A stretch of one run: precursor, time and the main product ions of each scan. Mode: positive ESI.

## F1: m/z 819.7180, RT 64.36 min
| m/z | intensité [%] |
| :--- | :--- |
| 184.023 | 100 |
| 185.002 | 29 |
| 801.851 | 14 |
| 186.003 | 10 |
| 759.801 | 8 |
| 760.678 | 3 |
| 801.088 | 2 |

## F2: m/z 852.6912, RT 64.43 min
| m/z | intensité [%] |
| :--- | :--- |
| 711.706 | 100 |
| 183.988 | 21 |
| 793.657 | 14 |
| 792.677 | 13 |
| 425.453 | 2 |

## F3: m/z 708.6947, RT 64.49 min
| m/z | intensité [%] |
| :--- | :--- |
| 690.744 | 100 |
| 691.681 | 98 |
| 663.497 | 70 |
| 650.716 | 60 |
| 582.467 | 58 |
| 667.392 | 52 |
| 581.377 | 51 |
| 653.601 | 31 |
| 563.672 | 19 |
| 649.757 | 18 |
| 585.675 | 17 |
| 652.676 | 15 |
| 689.829 | 15 |
| 673.676 | 12 |

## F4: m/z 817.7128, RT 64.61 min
| m/z | intensité [%] |
| :--- | :--- |
| 184.024 | 100 |
| 184.972 | 14 |
| 800.813 | 12 |
| 355.073 | 2 |
| 633.660 | 2 |

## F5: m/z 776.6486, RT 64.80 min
| m/z | intensité [%] |
| :--- | :--- |
| 184.013 | 100 |
| 591.658 | 11 |
| 392.448 | 8 |
| 758.880 | 7 |
| 184.931 | 5 |
| 757.797 | 4 |
| 635.811 | 3 |
| 716.766 | 3 |
| 385.382 | 3 |
| 577.707 | 3 |
| 652.804 | 2 |
| 759.765 | 2 |
| 733.725 | 2 |
| 390.278 | 2 |

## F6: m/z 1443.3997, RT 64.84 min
| m/z | intensité [%] |
| :--- | :--- |
| 1409.340 | 100 |
| 429.055 | 49 |
| 1408.313 | 47 |
| 355.082 | 43 |
| 430.140 | 21 |
| 503.194 | 14 |
| 431.150 | 13 |
| 341.001 | 12 |
| 1393.394 | 11 |
| 356.136 | 11 |
| 505.141 | 10 |
| 357.073 | 10 |
| 327.011 | 10 |
| 843.406 | 9 |

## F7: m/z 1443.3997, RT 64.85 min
| m/z | intensité [%] |
| :--- | :--- |
| 1408.343 | 100 |
| 1407.342 | 54 |
| 429.137 | 53 |
| 355.189 | 44 |
| 503.255 | 26 |
| 430.255 | 22 |
| 341.069 | 17 |
| 577.192 | 11 |
| 356.225 | 9 |
| 871.656 | 9 |
| 843.571 | 8 |
| 371.208 | 7 |
| 1443.395 | 7 |
| 575.754 | 7 |

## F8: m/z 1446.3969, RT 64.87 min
| m/z | intensité [%] |
| :--- | :--- |
| 1411.452 | 100 |
| 1410.718 | 69 |
| 355.105 | 32 |
| 429.244 | 25 |
| 1409.543 | 21 |
| 340.996 | 19 |
| 430.232 | 18 |
| 431.141 | 15 |
| 356.105 | 14 |
| 504.153 | 13 |
| 505.247 | 12 |
| 503.168 | 12 |
| 357.164 | 11 |
| 342.079 | 11 |

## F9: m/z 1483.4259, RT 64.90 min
| m/z | intensité [%] |
| :--- | :--- |
| 865.615 | 100 |
| 1395.301 | 95 |
| 1131.136 | 73 |
| 1392.795 | 69 |
| 1450.843 | 53 |
| 867.704 | 37 |
| 1088.797 | 36 |
| 889.124 | 31 |
| 877.474 | 30 |
| 863.545 | 24 |
| 866.391 | 20 |
| 880.798 | 16 |
| 884.365 | 13 |
| 896.471 | 8 |

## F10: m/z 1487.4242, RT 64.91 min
| m/z | intensité [%] |
| :--- | :--- |
| 1487.409 | 100 |
| 1472.358 | 24 |
| 1265.329 | 22 |
| 1239.148 | 19 |
| 1471.465 | 13 |
| 1339.290 | 13 |
| 1469.643 | 12 |
| 1445.476 | 12 |
| 1024.100 | 12 |
| 892.603 | 11 |
| 843.840 | 10 |
| 1335.726 | 8 |
| 1473.881 | 7 |
| 882.396 | 5 |

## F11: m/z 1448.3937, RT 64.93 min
| m/z | intensité [%] |
| :--- | :--- |
| 780.887 | 100 |
| 304.715 | 97 |
| 1051.033 | 95 |
| 1027.809 | 93 |
| 420.423 | 86 |
| 1079.064 | 83 |
| 168.830 | 82 |
| 1274.048 | 82 |
| 242.903 | 81 |
| 1442.709 | 81 |
| 233.045 | 81 |
| 1394.510 | 81 |
| 454.168 | 80 |
| 274.966 | 78 |

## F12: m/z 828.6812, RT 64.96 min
| m/z | intensité [%] |
| :--- | :--- |
| 184.006 | 100 |
| 687.733 | 24 |
| 810.841 | 4 |
| 666.751 | 4 |
| 769.716 | 2 |

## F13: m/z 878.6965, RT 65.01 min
| m/z | intensité [%] |
| :--- | :--- |
| 183.997 | 100 |
| 818.779 | 59 |
| 819.775 | 48 |
| 737.758 | 22 |
| 817.830 | 8 |
| 860.841 | 8 |
| 796.739 | 5 |
| 592.677 | 5 |
| 695.857 | 4 |
| 755.746 | 4 |
| 859.889 | 3 |
| 835.799 | 3 |
| 820.840 | 3 |
| 791.364 | 2 |

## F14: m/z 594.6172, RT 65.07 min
| m/z | intensité [%] |
| :--- | :--- |
| 295.320 | 100 |
| 267.278 | 90 |
| 323.363 | 61 |
| 239.235 | 43 |
| 328.382 | 18 |
| 576.725 | 14 |
| 300.349 | 12 |
| 356.422 | 10 |
| 577.625 | 6 |
| 309.358 | 6 |
| 272.306 | 5 |
| 310.344 | 5 |
| 327.360 | 2 |

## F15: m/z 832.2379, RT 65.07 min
| m/z | intensité [%] |
| :--- | :--- |
| 355.070 | 100 |
| 221.085 | 50 |
| 281.051 | 47 |
| 299.062 | 33 |
| 149.045 | 30 |
| 341.018 | 26 |
| 415.037 | 22 |
| 285.010 | 21 |
| 359.029 | 20 |
| 225.043 | 19 |
| 239.095 | 15 |
| 266.999 | 12 |
| 400.985 | 11 |
| 147.066 | 10 |

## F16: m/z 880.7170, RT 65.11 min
| m/z | intensité [%] |
| :--- | :--- |
| 880.721 | 100 |
| 184.074 | 25 |
| 185.077 | 2 |
| 125.000 | 1 |
| 186.078 | 1 |

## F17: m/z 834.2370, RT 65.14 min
| m/z | intensité [%] |
| :--- | :--- |
| 355.070 | 100 |
| 357.068 | 64 |
| 221.084 | 58 |
| 281.051 | 48 |
| 149.045 | 46 |
| 356.071 | 44 |
| 299.061 | 37 |
| 225.043 | 25 |
| 341.018 | 23 |
| 283.049 | 21 |
| 285.010 | 20 |
| 282.052 | 19 |
| 417.035 | 18 |
| 239.095 | 17 |

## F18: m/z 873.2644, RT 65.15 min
| m/z | intensité [%] |
| :--- | :--- |
| 813.754 | 100 |
| 854.909 | 74 |
| 855.777 | 53 |
| 687.696 | 52 |
| 599.635 | 46 |
| 829.892 | 42 |
| 785.119 | 35 |
| 814.642 | 33 |
| 862.310 | 29 |
| 812.799 | 26 |
| 837.758 | 21 |
| 184.144 | 19 |
| 548.313 | 15 |
| 490.429 | 15 |

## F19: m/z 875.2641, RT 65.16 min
| m/z | intensité [%] |
| :--- | :--- |
| 815.652 | 100 |
| 816.687 | 61 |
| 689.819 | 10 |
| 856.896 | 10 |
| 601.670 | 9 |
| 690.790 | 9 |
| 733.733 | 8 |
| 857.802 | 7 |
| 751.611 | 6 |
| 831.433 | 5 |
| 309.379 | 5 |
| 692.760 | 4 |
| 576.755 | 3 |
| 820.318 | 3 |

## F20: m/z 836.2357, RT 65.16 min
| m/z | intensité [%] |
| :--- | :--- |
| 357.068 | 100 |
| 355.070 | 62 |
| 221.085 | 58 |
| 356.071 | 55 |
| 149.045 | 55 |
| 281.051 | 44 |
| 283.049 | 42 |
| 358.068 | 41 |
| 223.081 | 35 |
| 299.062 | 29 |
| 301.059 | 28 |
| 417.035 | 27 |
| 359.064 | 26 |
| 282.052 | 25 |

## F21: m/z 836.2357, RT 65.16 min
| m/z | intensité [%] |
| :--- | :--- |
| 357.069 | 100 |
| 356.080 | 49 |
| 355.082 | 49 |
| 358.087 | 35 |
| 359.047 | 29 |
| 283.000 | 17 |
| 505.147 | 15 |
| 280.998 | 15 |
| 792.658 | 14 |
| 431.114 | 11 |
| 507.154 | 10 |
| 476.500 | 10 |
| 282.005 | 10 |
| 268.972 | 9 |

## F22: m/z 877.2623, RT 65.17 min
| m/z | intensité [%] |
| :--- | :--- |
| 184.073 | 100 |
| 146.982 | 24 |
| 817.608 | 22 |
| 671.634 | 13 |
| 693.614 | 12 |
| 818.617 | 9 |
| 185.077 | 4 |
| 125.000 | 4 |
| 694.619 | 4 |
| 97.101 | 3 |
| 111.117 | 3 |
| 101.033 | 2 |
| 335.032 | 2 |
| 296.766 | 2 |

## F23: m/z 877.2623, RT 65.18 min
| m/z | intensité [%] |
| :--- | :--- |
| 817.697 | 100 |
| 818.684 | 51 |
| 816.965 | 5 |
| 693.638 | 5 |
| 184.067 | 5 |
| 858.887 | 3 |
| 735.769 | 3 |
| 859.816 | 3 |
| 694.798 | 2 |

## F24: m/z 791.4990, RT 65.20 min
| m/z | intensité [%] |
| :--- | :--- |
| 435.447 | 100 |
| 606.645 | 76 |
| 417.456 | 56 |
| 184.007 | 20 |
| 322.002 | 18 |
| 605.628 | 18 |
| 649.749 | 14 |
| 774.548 | 12 |
| 773.743 | 11 |
| 667.773 | 11 |
| 650.748 | 7 |
| 645.630 | 7 |
| 772.730 | 7 |
| 731.636 | 5 |

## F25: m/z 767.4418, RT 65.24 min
| m/z | intensité [%] |
| :--- | :--- |
| 393.419 | 100 |
| 375.413 | 39 |
| 707.651 | 33 |
| 749.816 | 30 |
| 708.766 | 27 |
| 750.604 | 22 |
| 340.032 | 21 |
| 647.751 | 16 |
| 748.816 | 12 |
| 711.701 | 12 |
| 642.704 | 11 |
| 620.735 | 11 |
| 669.640 | 10 |
| 184.051 | 9 |

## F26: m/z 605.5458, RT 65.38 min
| m/z | intensité [%] |
| :--- | :--- |
| 587.641 | 100 |
| 586.706 | 24 |
| 569.628 | 23 |
| 588.647 | 18 |
| 265.193 | 16 |
| 549.433 | 10 |
| 545.511 | 9 |
| 366.371 | 8 |
| 547.555 | 7 |
| 267.245 | 7 |
| 548.600 | 7 |
| 335.247 | 6 |
| 493.459 | 6 |
| 338.358 | 6 |

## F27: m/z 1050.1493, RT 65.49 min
| m/z | intensité [%] |
| :--- | :--- |
| 525.580 | 100 |
| 526.583 | 58 |
| 524.577 | 49 |
| 527.587 | 6 |
| 268.300 | 3 |
| 296.332 | 2 |
| 297.335 | 2 |

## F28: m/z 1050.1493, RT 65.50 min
| m/z | intensité [%] |
| :--- | :--- |
| 525.045 | 100 |
| 525.812 | 82 |
| 526.589 | 31 |

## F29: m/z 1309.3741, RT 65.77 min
| m/z | intensité [%] |
| :--- | :--- |
| 786.768 | 100 |
| 1221.929 | 96 |
| 1292.236 | 54 |
| 1251.174 | 49 |
| 1275.247 | 46 |
| 1250.154 | 45 |
| 1266.260 | 44 |
| 1293.161 | 42 |
| 700.586 | 41 |
| 676.557 | 33 |
| 504.347 | 26 |
| 1261.304 | 24 |
| 727.683 | 24 |
| 524.685 | 22 |

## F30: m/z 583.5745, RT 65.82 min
| m/z | intensité [%] |
| :--- | :--- |
| 565.577 | 100 |
| 566.515 | 73 |
| 547.594 | 23 |
| 229.162 | 21 |
| 527.609 | 15 |
| 523.451 | 13 |
| 564.963 | 11 |
| 271.136 | 10 |
| 519.753 | 10 |
| 511.502 | 10 |
| 533.640 | 10 |
| 509.497 | 9 |
| 495.357 | 9 |
| 524.385 | 9 |

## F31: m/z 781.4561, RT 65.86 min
| m/z | intensité [%] |
| :--- | :--- |
| 407.457 | 100 |
| 389.455 | 46 |
| 340.043 | 19 |
| 764.532 | 13 |
| 763.858 | 6 |

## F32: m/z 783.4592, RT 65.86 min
| m/z | intensité [%] |
| :--- | :--- |
| 407.416 | 100 |
| 409.402 | 98 |
| 723.501 | 72 |
| 408.456 | 71 |
| 389.413 | 48 |
| 724.589 | 43 |
| 391.393 | 37 |
| 766.473 | 34 |
| 390.415 | 29 |
| 765.852 | 27 |
| 339.933 | 19 |
| 342.077 | 14 |
| 764.831 | 12 |
| 341.011 | 11 |

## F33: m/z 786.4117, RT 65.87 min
| m/z | intensité [%] |
| :--- | :--- |
| 184.073 | 100 |
| 786.415 | 16 |
| 395.352 | 14 |
| 339.290 | 8 |
| 125.000 | 3 |
| 185.077 | 3 |
| 392.292 | 2 |
| 367.321 | 2 |

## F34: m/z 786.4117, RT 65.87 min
| m/z | intensité [%] |
| :--- | :--- |
| 392.347 | 100 |
| 448.442 | 57 |
| 184.029 | 55 |
| 768.812 | 43 |
| 395.405 | 30 |
| 767.921 | 18 |
| 474.443 | 18 |
| 420.420 | 16 |
| 339.401 | 11 |
| 364.318 | 10 |
| 726.733 | 10 |
| 725.756 | 9 |
| 550.694 | 7 |
| 727.760 | 6 |

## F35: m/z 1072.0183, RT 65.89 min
| m/z | intensité [%] |
| :--- | :--- |
| 548.576 | 100 |
| 524.576 | 91 |
| 296.331 | 15 |
| 268.300 | 9 |
| 530.565 | 8 |
| 292.300 | 7 |
| 506.568 | 3 |
| 547.559 | 3 |

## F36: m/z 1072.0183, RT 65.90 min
| m/z | intensité [%] |
| :--- | :--- |
| 548.656 | 100 |
| 524.662 | 81 |
| 1072.034 | 24 |
| 547.616 | 9 |
| 1054.044 | 8 |
| 546.663 | 7 |
| 1011.915 | 5 |

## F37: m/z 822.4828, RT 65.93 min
| m/z | intensité [%] |
| :--- | :--- |
| 763.597 | 100 |
| 183.979 | 61 |
| 779.811 | 58 |
| 804.872 | 31 |
| 803.934 | 14 |
| 437.494 | 11 |
| 451.479 | 10 |
| 805.786 | 9 |
| 521.440 | 9 |
| 523.567 | 7 |
| 549.588 | 7 |
| 764.840 | 6 |
| 409.321 | 6 |
| 681.744 | 6 |

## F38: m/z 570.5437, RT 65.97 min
| m/z | intensité [%] |
| :--- | :--- |
| 423.474 | 100 |
| 185.092 | 33 |
| 437.481 | 24 |
| 553.557 | 12 |
| 248.168 | 9 |
| 552.703 | 6 |
| 171.082 | 5 |
| 551.583 | 3 |
| 246.275 | 3 |

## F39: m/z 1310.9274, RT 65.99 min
| m/z | intensité [%] |
| :--- | :--- |
| 1294.159 | 100 |
| 1252.235 | 38 |
| 1295.137 | 21 |
| 788.699 | 18 |
| 1254.323 | 15 |
| 1227.194 | 12 |
| 1250.573 | 12 |
| 1224.241 | 12 |
| 1253.333 | 11 |
| 1269.544 | 11 |
| 1272.549 | 10 |
| 787.048 | 10 |
| 1275.981 | 9 |
| 1196.238 | 9 |

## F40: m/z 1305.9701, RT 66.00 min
| m/z | intensité [%] |
| :--- | :--- |
| 1288.159 | 100 |
| 1248.094 | 62 |
| 1246.260 | 60 |
| 1270.085 | 48 |
| 1244.413 | 39 |
| 1287.406 | 36 |
| 787.772 | 36 |
| 669.499 | 32 |
| 1263.176 | 30 |
| 938.022 | 25 |
| 1175.362 | 25 |
| 1112.464 | 23 |
| 1262.114 | 21 |
| 1217.052 | 21 |

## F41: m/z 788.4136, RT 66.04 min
| m/z | intensité [%] |
| :--- | :--- |
| 184.073 | 100 |
| 788.419 | 51 |
| 711.171 | 2 |

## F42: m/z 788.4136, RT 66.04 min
| m/z | intensité [%] |
| :--- | :--- |
| 184.004 | 100 |
| 647.800 | 43 |
| 770.871 | 20 |
| 769.837 | 15 |
| 603.617 | 12 |
| 728.846 | 5 |
| 729.718 | 4 |
| 393.363 | 4 |
| 449.500 | 3 |
| 504.501 | 3 |
| 184.888 | 3 |
| 730.702 | 3 |
| 771.887 | 3 |
| 745.653 | 3 |

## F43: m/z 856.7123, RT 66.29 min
| m/z | intensité [%] |
| :--- | :--- |
| 183.981 | 100 |
| 715.689 | 13 |
| 838.805 | 6 |
| 837.876 | 3 |
| 592.633 | 3 |
| 796.718 | 3 |

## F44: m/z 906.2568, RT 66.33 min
| m/z | intensité [%] |
| :--- | :--- |
| 355.070 | 100 |
| 341.018 | 84 |
| 221.085 | 74 |
| 359.029 | 62 |
| 184.073 | 55 |
| 281.051 | 50 |
| 149.045 | 44 |
| 225.043 | 37 |
| 299.062 | 35 |
| 429.089 | 31 |
| 285.010 | 29 |
| 239.095 | 22 |
| 400.985 | 20 |
| 415.037 | 19 |

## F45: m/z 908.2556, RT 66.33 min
| m/z | intensité [%] |
| :--- | :--- |
| 355.070 | 100 |
| 221.085 | 94 |
| 341.018 | 82 |
| 149.045 | 66 |
| 359.029 | 60 |
| 357.068 | 57 |
| 184.073 | 57 |
| 281.051 | 56 |
| 225.043 | 51 |
| 356.071 | 46 |
| 299.062 | 40 |
| 343.016 | 40 |
| 342.018 | 36 |
| 285.010 | 31 |

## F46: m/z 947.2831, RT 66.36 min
| m/z | intensité [%] |
| :--- | :--- |
| 928.886 | 100 |
| 929.894 | 81 |
| 886.862 | 43 |
| 888.900 | 42 |
| 690.581 | 27 |
| 910.860 | 27 |
| 887.796 | 26 |
| 911.823 | 25 |
| 664.650 | 24 |
| 865.757 | 21 |
| 663.698 | 15 |
| 864.715 | 14 |
| 859.633 | 12 |
| 883.803 | 11 |

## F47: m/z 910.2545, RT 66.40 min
| m/z | intensité [%] |
| :--- | :--- |
| 357.068 | 100 |
| 221.085 | 96 |
| 343.016 | 79 |
| 149.045 | 78 |
| 355.070 | 70 |
| 361.026 | 68 |
| 356.071 | 60 |
| 341.018 | 52 |
| 342.019 | 47 |
| 281.051 | 47 |
| 223.081 | 46 |
| 359.031 | 45 |
| 225.043 | 44 |
| 283.048 | 41 |

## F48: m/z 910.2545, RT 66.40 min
| m/z | intensité [%] |
| :--- | :--- |
| 431.109 | 100 |
| 357.081 | 55 |
| 430.112 | 53 |
| 432.102 | 51 |
| 429.111 | 40 |
| 433.100 | 38 |
| 355.068 | 32 |
| 356.066 | 30 |
| 343.011 | 25 |
| 358.096 | 21 |
| 341.038 | 18 |
| 342.020 | 17 |
| 359.052 | 15 |
| 344.014 | 12 |

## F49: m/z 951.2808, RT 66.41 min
| m/z | intensité [%] |
| :--- | :--- |
| 866.803 | 100 |
| 934.112 | 98 |
| 865.782 | 87 |
| 932.944 | 76 |
| 891.714 | 40 |
| 940.706 | 39 |
| 892.951 | 27 |
| 890.592 | 22 |
| 915.979 | 18 |
| 906.910 | 16 |
| 482.032 | 15 |
| 893.768 | 15 |
| 536.415 | 13 |
| 549.732 | 13 |

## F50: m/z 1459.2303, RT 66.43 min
| m/z | intensité [%] |
| :--- | :--- |
| 885.611 | 100 |
| 871.610 | 68 |
| 853.590 | 50 |
| 867.647 | 38 |
| 1411.315 | 34 |
| 1323.265 | 29 |
| 1442.109 | 29 |
| 1337.236 | 23 |
| 857.616 | 23 |
| 1249.259 | 22 |
| 1235.222 | 18 |
| 899.737 | 16 |
| 1336.375 | 14 |
| 1352.936 | 13 |

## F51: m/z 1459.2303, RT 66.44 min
| m/z | intensité [%] |
| :--- | :--- |
| 1335.975 | 100 |
| 1322.141 | 45 |
| 1410.133 | 39 |
| 1352.109 | 24 |
| 1248.018 | 21 |
| 1234.039 | 15 |
| 1424.235 | 11 |
| 885.571 | 11 |
| 1426.264 | 10 |
| 1159.959 | 10 |
| 871.480 | 9 |
| 867.601 | 8 |
| 1247.082 | 8 |
| 1262.155 | 7 |

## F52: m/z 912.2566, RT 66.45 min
| m/z | intensité [%] |
| :--- | :--- |
| 357.068 | 100 |
| 343.016 | 75 |
| 221.085 | 68 |
| 223.081 | 62 |
| 149.045 | 61 |
| 358.069 | 60 |
| 361.027 | 55 |
| 359.064 | 54 |
| 283.049 | 50 |
| 344.016 | 45 |
| 345.013 | 40 |
| 222.085 | 40 |
| 356.071 | 39 |
| 342.019 | 37 |

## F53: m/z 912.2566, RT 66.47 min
| m/z | intensité [%] |
| :--- | :--- |
| 431.115 | 100 |
| 433.118 | 92 |
| 432.124 | 85 |
| 357.084 | 59 |
| 358.082 | 38 |
| 359.100 | 38 |
| 430.144 | 36 |
| 343.027 | 32 |
| 434.108 | 29 |
| 356.099 | 27 |
| 429.101 | 24 |
| 355.104 | 22 |
| 345.025 | 22 |
| 893.969 | 21 |

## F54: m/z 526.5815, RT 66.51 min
| m/z | intensité [%] |
| :--- | :--- |
| 507.725 | 100 |
| 508.685 | 21 |

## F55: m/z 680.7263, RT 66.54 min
| m/z | intensité [%] |
| :--- | :--- |
| 662.850 | 100 |
| 663.843 | 37 |
| 368.453 | 11 |
| 644.832 | 11 |
| 645.822 | 3 |

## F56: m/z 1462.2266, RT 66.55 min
| m/z | intensité [%] |
| :--- | :--- |
| 875.602 | 100 |
| 1339.162 | 80 |
| 861.573 | 77 |
| 1413.342 | 77 |
| 872.556 | 75 |
| 1325.117 | 74 |
| 1251.103 | 70 |
| 887.715 | 65 |
| 886.715 | 62 |
| 1429.189 | 61 |
| 587.617 | 52 |
| 873.470 | 47 |
| 589.683 | 45 |
| 1427.499 | 38 |

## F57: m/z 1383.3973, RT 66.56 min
| m/z | intensité [%] |
| :--- | :--- |
| 1366.175 | 100 |
| 1296.167 | 98 |
| 849.596 | 87 |
| 809.658 | 83 |
| 1335.317 | 65 |
| 1324.296 | 63 |
| 1323.604 | 56 |
| 1367.255 | 43 |
| 575.590 | 40 |
| 430.286 | 37 |
| 1325.131 | 36 |
| 824.784 | 36 |
| 781.645 | 35 |
| 508.518 | 33 |

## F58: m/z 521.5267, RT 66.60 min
| m/z | intensité [%] |
| :--- | :--- |
| 468.554 | 100 |
| 223.229 | 60 |
| 149.128 | 58 |
| 503.569 | 58 |
| 237.259 | 57 |
| 265.293 | 56 |
| 251.270 | 54 |
| 279.317 | 54 |
| 195.198 | 53 |
| 181.201 | 53 |
| 163.147 | 52 |
| 335.408 | 52 |
| 209.228 | 51 |
| 177.190 | 50 |

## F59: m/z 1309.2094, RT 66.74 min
| m/z | intensité [%] |
| :--- | :--- |
| 1276.060 | 100 |
| 1188.117 | 39 |
| 1292.179 | 11 |
| 1100.033 | 8 |
| 1114.218 | 7 |
| 1187.187 | 6 |
| 1276.814 | 4 |
| 1291.077 | 3 |
| 1099.058 | 2 |

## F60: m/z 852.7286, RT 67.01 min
| m/z | intensité [%] |
| :--- | :--- |
| 793.607 | 100 |
| 184.073 | 66 |
| 146.982 | 49 |
| 647.633 | 48 |
| 577.519 | 29 |
| 669.616 | 27 |
| 111.044 | 6 |
| 579.462 | 5 |
| 553.447 | 4 |
| 129.055 | 4 |
| 689.643 | 4 |
| 97.101 | 4 |
| 711.626 | 3 |
| 185.081 | 3 |

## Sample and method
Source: Homo sapiens
Instrument: LTQ Orbitrap Velos
Preparation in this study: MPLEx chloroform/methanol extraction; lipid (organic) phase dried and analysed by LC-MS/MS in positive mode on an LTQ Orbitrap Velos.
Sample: material: Calu-3 2B4 cells; time: 18 hours; method: lipidomics, positive mode; treatment: MERS-CoV delta4b mutant infection
Data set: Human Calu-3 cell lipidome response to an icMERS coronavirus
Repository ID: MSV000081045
